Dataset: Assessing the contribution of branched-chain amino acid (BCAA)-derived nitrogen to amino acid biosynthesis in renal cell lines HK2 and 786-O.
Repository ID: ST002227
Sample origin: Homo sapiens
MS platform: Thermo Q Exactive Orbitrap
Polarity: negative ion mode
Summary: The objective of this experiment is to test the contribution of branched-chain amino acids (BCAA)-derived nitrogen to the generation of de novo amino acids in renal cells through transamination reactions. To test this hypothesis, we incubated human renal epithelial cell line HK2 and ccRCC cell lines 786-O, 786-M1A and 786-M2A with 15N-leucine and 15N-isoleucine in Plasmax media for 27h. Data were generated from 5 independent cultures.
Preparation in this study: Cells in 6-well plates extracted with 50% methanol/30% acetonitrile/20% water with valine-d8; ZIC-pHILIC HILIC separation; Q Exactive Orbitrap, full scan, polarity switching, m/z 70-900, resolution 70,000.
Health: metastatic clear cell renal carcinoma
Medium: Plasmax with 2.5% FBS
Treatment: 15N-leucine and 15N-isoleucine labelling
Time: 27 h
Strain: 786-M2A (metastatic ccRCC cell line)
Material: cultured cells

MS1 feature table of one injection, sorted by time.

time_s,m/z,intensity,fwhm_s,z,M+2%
89,213.185,1.0e5,14,-,-
89,697.479,8.0e4,14,-,-
89,195.138,7.0e4,9,-,-
89,315.253,6.7e4,6,-,-
89,271.118,6.7e4,13,-,-
89,267.160,6.5e4,17,-,-
89,258.153,6.5e4,8,-,-
89,688.491,6.3e4,8,-,-
89,559.344,5.9e4,5,-,-
89,730.537,5.6e4,13,-,-
89,219.102,5.4e4,10,-,-
90,423.238,3.2e5,10,1,-
90,223.028,2.7e5,17,-,-
90,325.165,1.9e5,12,-,-
90,556.304,1.8e5,9,-,-
90,357.148,1.8e5,12,-,-
90,136.863,1.4e5,17,-,-
90,185.154,1.3e5,23,-,-
90,223.109,1.3e5,9,-,-
90,616.470,1.1e5,9,-,-
90,291.042,9.6e4,8,-,-
90,295.133,8.3e4,6,-,-
90,467.264,8.1e4,13,-,-
90,257.139,7.5e4,15,-,-
90,298.071,7.2e4,6,-,-
90,317.178,7.0e4,7,-,-
90,522.282,6.3e4,8,-,-
90,281.139,6.0e4,10,-,-
90,325.285,5.7e4,8,-,-
90,353.317,5.4e4,8,-,-
92,239.059,9.7e5,14,-,-
92,552.272,9.1e5,9,1,-
92,253.144,8.3e5,9,1,-
92,343.169,7.2e5,12,1,-
92,554.288,4.8e5,10,1,-
92,425.217,3.7e5,10,1,-
92,127.897,2.4e5,37,-,-
92,421.240,2.0e5,8,-,-
92,530.289,2.0e5,8,1,-
92,209.154,2.0e5,10,-,-
